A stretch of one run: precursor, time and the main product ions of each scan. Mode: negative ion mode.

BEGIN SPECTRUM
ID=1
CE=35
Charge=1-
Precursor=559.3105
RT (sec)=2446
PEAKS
253.126 / 79
277.268 / 599
512.232 / 96
512.952 / 999
END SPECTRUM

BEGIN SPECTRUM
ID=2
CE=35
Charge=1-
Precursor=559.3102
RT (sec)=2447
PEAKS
253.137 / 90
277.257 / 656
512.346 / 156
513.019 / 999
END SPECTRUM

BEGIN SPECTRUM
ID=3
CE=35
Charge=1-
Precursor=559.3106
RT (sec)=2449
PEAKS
253.127 / 71
277.263 / 545
512.879 / 999
END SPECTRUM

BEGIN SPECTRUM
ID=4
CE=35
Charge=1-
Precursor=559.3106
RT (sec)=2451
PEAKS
253.202 / 82
277.242 / 594
512.365 / 178
513.007 / 999
END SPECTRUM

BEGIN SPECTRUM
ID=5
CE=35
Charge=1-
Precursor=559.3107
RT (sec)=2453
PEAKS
253.132 / 70
277.189 / 502
512.907 / 999
END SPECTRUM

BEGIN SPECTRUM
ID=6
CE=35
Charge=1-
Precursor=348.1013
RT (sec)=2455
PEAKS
207.076 / 999
304.140 / 860
END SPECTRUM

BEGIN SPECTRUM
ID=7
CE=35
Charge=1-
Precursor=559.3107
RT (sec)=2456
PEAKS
253.056 / 68
277.183 / 548
512.856 / 999
END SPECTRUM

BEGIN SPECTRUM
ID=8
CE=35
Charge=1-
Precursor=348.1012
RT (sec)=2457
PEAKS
207.037 / 999
304.029 / 846
END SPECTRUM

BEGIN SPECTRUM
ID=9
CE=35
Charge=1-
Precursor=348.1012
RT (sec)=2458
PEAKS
207.074 / 999
304.042 / 765
END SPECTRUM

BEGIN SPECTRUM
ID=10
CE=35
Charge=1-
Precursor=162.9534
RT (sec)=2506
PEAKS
114.880 / 55
118.936 / 200
125.051 / 801
127.009 / 999
130.850 / 33
END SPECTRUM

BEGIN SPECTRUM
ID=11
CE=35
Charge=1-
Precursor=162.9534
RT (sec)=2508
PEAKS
119.045 / 112
124.927 / 999
127.012 / 536
135.070 / 34
162.952 / 244
END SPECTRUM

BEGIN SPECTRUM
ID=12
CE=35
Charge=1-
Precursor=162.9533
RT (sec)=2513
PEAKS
119.055 / 59
125.017 / 999
127.054 / 838
END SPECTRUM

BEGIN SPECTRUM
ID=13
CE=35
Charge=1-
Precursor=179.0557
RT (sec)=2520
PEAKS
86.956 / 47
89.103 / 260
113.091 / 91
117.142 / 89
119.041 / 134
130.917 / 74
141.060 / 41
143.155 / 450
148.855 / 45
158.971 / 49
161.032 / 999
END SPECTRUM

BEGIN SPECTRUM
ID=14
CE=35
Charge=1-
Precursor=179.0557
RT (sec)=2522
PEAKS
87.083 / 184
89.042 / 322
112.982 / 65
119.017 / 295
124.867 / 37
130.969 / 105
143.003 / 350
148.907 / 137
158.958 / 88
161.033 / 999
END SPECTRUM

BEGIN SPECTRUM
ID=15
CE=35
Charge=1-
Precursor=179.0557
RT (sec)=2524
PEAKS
87.100 / 35
88.961 / 288
101.023 / 108
106.880 / 48
113.107 / 42
119.055 / 251
131.017 / 61
135.000 / 40
143.050 / 259
159.034 / 104
160.983 / 999
END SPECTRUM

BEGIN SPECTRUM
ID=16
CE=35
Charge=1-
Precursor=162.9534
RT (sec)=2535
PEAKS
113.030 / 33
125.060 / 854
127.015 / 999
162.956 / 320
END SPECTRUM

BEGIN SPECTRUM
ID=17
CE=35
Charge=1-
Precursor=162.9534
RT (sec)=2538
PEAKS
112.911 / 41
119.112 / 99
125.054 / 622
126.992 / 999
133.976 / 115
145.056 / 36
END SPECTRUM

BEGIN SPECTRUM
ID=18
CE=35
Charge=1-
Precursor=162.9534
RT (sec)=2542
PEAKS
124.985 / 999
125.902 / 48
127.022 / 850
130.892 / 34
133.892 / 66
135.108 / 51
END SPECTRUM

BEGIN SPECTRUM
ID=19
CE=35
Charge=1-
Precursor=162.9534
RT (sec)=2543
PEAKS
124.944 / 999
127.038 / 782
132.196 / 36
END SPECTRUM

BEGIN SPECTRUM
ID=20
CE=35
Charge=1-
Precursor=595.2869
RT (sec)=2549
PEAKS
223.091 / 316
241.082 / 671
259.182 / 31
279.249 / 420
315.049 / 999
333.084 / 114
END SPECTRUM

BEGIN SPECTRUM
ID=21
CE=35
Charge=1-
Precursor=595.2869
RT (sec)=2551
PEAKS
223.078 / 335
241.057 / 565
279.267 / 350
315.113 / 999
333.073 / 108
END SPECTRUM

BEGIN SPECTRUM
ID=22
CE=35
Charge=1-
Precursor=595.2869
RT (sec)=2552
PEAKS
222.972 / 276
241.123 / 586
279.337 / 364
315.057 / 999
333.144 / 100
END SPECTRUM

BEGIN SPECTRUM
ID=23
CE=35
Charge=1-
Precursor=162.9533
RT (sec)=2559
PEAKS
72.937 / 42
125.072 / 999
127.043 / 825
132.006 / 35
END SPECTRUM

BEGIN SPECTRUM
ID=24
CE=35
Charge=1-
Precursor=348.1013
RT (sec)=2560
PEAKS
207.108 / 999
304.047 / 857
END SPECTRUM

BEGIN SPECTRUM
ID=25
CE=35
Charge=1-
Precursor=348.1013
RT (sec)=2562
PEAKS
207.079 / 999
304.071 / 885
END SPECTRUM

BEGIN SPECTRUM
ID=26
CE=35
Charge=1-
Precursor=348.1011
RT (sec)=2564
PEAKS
207.042 / 999
304.030 / 808
END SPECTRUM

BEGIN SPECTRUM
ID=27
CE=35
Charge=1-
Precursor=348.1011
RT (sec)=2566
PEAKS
207.051 / 999
304.045 / 801
END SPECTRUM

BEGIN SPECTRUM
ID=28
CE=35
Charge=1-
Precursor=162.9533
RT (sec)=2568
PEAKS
124.990 / 999
127.062 / 982
160.041 / 52
END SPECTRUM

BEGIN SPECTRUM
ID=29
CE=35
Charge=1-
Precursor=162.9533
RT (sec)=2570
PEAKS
125.055 / 931
126.994 / 999
134.049 / 48
END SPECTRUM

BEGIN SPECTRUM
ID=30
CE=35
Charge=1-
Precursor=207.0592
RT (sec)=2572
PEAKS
74.006 / 336
161.082 / 127
173.022 / 999
189.010 / 90
END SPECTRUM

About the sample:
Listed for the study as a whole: Jatropha curcas, blank sample
MS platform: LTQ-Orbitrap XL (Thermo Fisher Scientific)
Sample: dev stage: stage 4; organism: Jatropha curcas; isolate: KDRI2022_SE15_JC0004; tissue: fruit
Data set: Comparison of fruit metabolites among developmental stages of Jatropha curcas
